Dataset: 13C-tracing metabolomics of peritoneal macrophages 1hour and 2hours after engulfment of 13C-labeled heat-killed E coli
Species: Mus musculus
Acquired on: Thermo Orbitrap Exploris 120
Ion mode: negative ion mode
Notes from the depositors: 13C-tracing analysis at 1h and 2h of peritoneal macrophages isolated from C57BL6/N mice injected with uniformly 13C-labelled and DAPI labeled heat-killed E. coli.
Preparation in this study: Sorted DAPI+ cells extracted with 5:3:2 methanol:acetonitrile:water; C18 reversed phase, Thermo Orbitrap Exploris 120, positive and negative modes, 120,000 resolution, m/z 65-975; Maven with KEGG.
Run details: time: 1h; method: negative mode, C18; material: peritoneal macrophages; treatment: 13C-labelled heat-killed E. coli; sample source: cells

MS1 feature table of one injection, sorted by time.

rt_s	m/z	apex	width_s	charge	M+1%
175	835.533	7.7e4	2	-	-
175	672.958	1.9e5	4	-	-
175	464.315	4.0e5	6	-	-
175	411.288	1.1e5	8	-	-
175	240.081	9.7e4	2	-	-
175	538.378	9.4e4	3	-	-
175	367.246	3.0e5	8	-	-
175	248.582	2.1e5	12	-	-
175	868.607	1.4e5	10	-	-
175	439.283	8.4e4	2	-	-
176	125.900	1.6e5	16	-	-
176	127.341	1.5e5	1	-	-
176	97.328	1.4e5	2	-	-
176	338.237	1.1e5	2	-	-
176	366.251	9.9e4	4	-	-
176	284.268	9.5e4	3	-	-
176	305.216	7.6e4	5	-	-
176	267.233	3.0e5	2	-	-
176	865.573	1.4e5	6	-	-
176	674.470	1.1e5	2	-	-
176	710.973	1.1e5	3	-	-
176	790.517	9.0e4	6	-	-
176	331.264	3.9e5	2	-	-
176	83.170	1.6e5	25	-	-
176	422.150	1.4e5	9	-	-
176	160.868	1.2e5	11	-	-
176	539.326	1.2e5	6	-	-
176	369.240	1.1e5	3	-	-
176	126.905	7.6e4	4	-	-
177	365.278	5.2e5	10	-	-
177	84.009	4.1e5	25	-	-
177	681.552	1.9e5	13	-	-
177	773.634	7.9e4	4	-	-
177	415.174	6.9e4	2	-	-
177	367.216	9.6e4	1	-	-
177	242.176	8.2e4	3	-	-
177	161.914	7.8e4	3	-	-
177	536.406	9.7e4	3	-	-
177	794.528	8.8e4	5	-	-
177	127.341	1.5e5	2	-	-
177	726.544	1.4e5	6	-	-
177	134.865	1.2e5	4	-	-
177	777.564	1.2e5	5	-	-
177	551.363	9.9e4	4	-	-
177	255.088	9.0e4	2	-	-
177	457.275	8.6e4	3	-	-
177	785.510	7.4e4	2	-	-
178	369.268	5.3e5	4	-	-
178	147.959	1.1e5	15	-	-
178	687.542	1.0e5	2	-	-
178	501.230	9.1e4	3	-	-
178	91.317	2.8e5	2	-	-
178	826.559	1.4e5	11	-	-
178	389.286	1.1e5	4	-	-
178	268.059	1.1e5	3	-	-
178	573.324	8.5e4	4	-	-
178	135.902	8.4e4	4	-	-
178	114.020	8.4e4	3	-	-
178	396.296	8.3e4	4	-	-
178	613.559	8.2e4	2	-	-
178	559.308	6.4e4	3	-	-
178	75.506	6.4e4	2	-	-
178	343.177	2.0e5	12	-	-
178	91.816	1.1e5	3	-	-
178	673.965	7.5e4	4	-	-
179	439.284	1.1e5	2	-	-
179	445.248	1.0e5	2	-	-
179	583.398	9.0e4	2	-	-
179	538.397	8.9e4	3	-	-
179	275.059	8.6e4	2	-	-
179	389.326	2.5e5	4	-	-
179	127.341	1.5e5	2	-	-
179	160.911	1.5e5	7	-	-
179	484.331	1.2e5	6	-	-
179	513.303	1.0e5	4	-	-
179	501.248	8.0e4	4	-	-
179	631.365	7.8e4	3	-	-
179	445.256	9.8e4	1	-	-
179	575.248	8.7e4	2	-	-
179	798.557	8.0e4	2	-	-
179	739.513	8.0e4	4	-	-
179	129.056	6.7e4	2	-	-
179	587.356	2.2e5	30	-	-
179	313.165	1.1e5	2	-	-
179	737.492	8.1e4	2	-	-
180	112.015	9.6e4	3	-	-
180	837.549	9.1e4	2	-	-
180	126.905	7.4e4	1	-	-
180	185.075	1.2e5	5	-	-
180	255.088	9.3e4	1	-	-
180	526.378	1.2e5	10	-	-
181	91.317	3.4e5	3	-	-
181	365.285	2.4e5	5	-	-
181	266.151	1.4e5	6	-	-
181	803.556	1.1e5	3	-	-
181	615.372	8.2e4	2	-	-
181	345.174	1.1e5	15	-	-
181	481.116	1.1e5	2	-	-
181	268.059	9.6e4	2	-	-
181	486.274	5.6e5	50	-	-
